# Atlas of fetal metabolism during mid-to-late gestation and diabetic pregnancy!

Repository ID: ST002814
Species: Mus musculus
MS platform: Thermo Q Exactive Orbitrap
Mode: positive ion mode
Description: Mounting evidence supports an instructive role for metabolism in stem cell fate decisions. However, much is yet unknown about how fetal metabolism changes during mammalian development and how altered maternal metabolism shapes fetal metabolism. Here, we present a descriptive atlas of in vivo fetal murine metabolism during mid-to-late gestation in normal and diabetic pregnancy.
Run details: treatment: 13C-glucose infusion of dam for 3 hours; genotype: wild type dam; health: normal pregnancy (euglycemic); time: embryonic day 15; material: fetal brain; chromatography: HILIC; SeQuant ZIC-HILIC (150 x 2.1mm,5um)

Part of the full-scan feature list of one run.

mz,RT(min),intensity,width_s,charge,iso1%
173.128,2.26,2.0e5,22,-,-
208.154,2.26,1.7e5,35,-,-
174.021,2.26,1.2e5,41,-,-
579.367,2.26,8.5e4,19,-,-
212.083,2.26,7.9e4,19,-,-
100.076,2.26,7.8e4,32,-,-
156.101,2.26,6.7e4,85,-,-
258.169,2.26,3.7e4,57,-,-
86.060,2.31,8.5e4,60,-,-
155.081,2.31,4.9e4,44,-,-
382.199,2.31,4.6e4,92,-,-
301.106,2.31,3.8e4,25,-,-
768.550,2.31,3.5e4,28,-,-
157.097,2.31,2.5e4,137,-,-
509.183,2.36,1.3e5,35,1,25
136.061,2.36,9.9e4,41,-,-
206.084,2.36,5.3e4,41,-,-
212.179,2.36,5.0e4,25,-,-
139.017,2.36,4.5e4,143,-,-
380.085,2.36,4.2e4,48,-,-
192.232,2.36,3.8e4,22,-,-
168.068,2.36,3.4e4,156,-,-
329.004,2.36,2.9e4,133,-,-
298.078,2.36,2.6e4,25,-,-
234.133,2.41,1.2e5,63,-,-
176.037,2.41,6.6e4,45,-,-
190.049,2.41,4.9e4,67,-,-
445.163,2.41,4.9e4,73,-,-
132.102,2.41,3.8e4,38,-,-
146.165,2.41,2.8e4,67,-,-
150.058,2.47,8.9e4,32,-,-
243.097,2.47,5.1e4,29,-,-
154.044,2.47,3.9e4,108,-,-
223.117,2.47,3.3e4,32,-,-
476.166,2.47,3.0e4,29,-,-
277.117,2.47,2.4e4,35,-,-
160.096,2.52,1.4e5,63,-,-
102.055,2.52,6.6e4,38,-,-
161.092,2.52,5.7e4,48,-,-
127.050,2.52,5.0e4,35,-,-
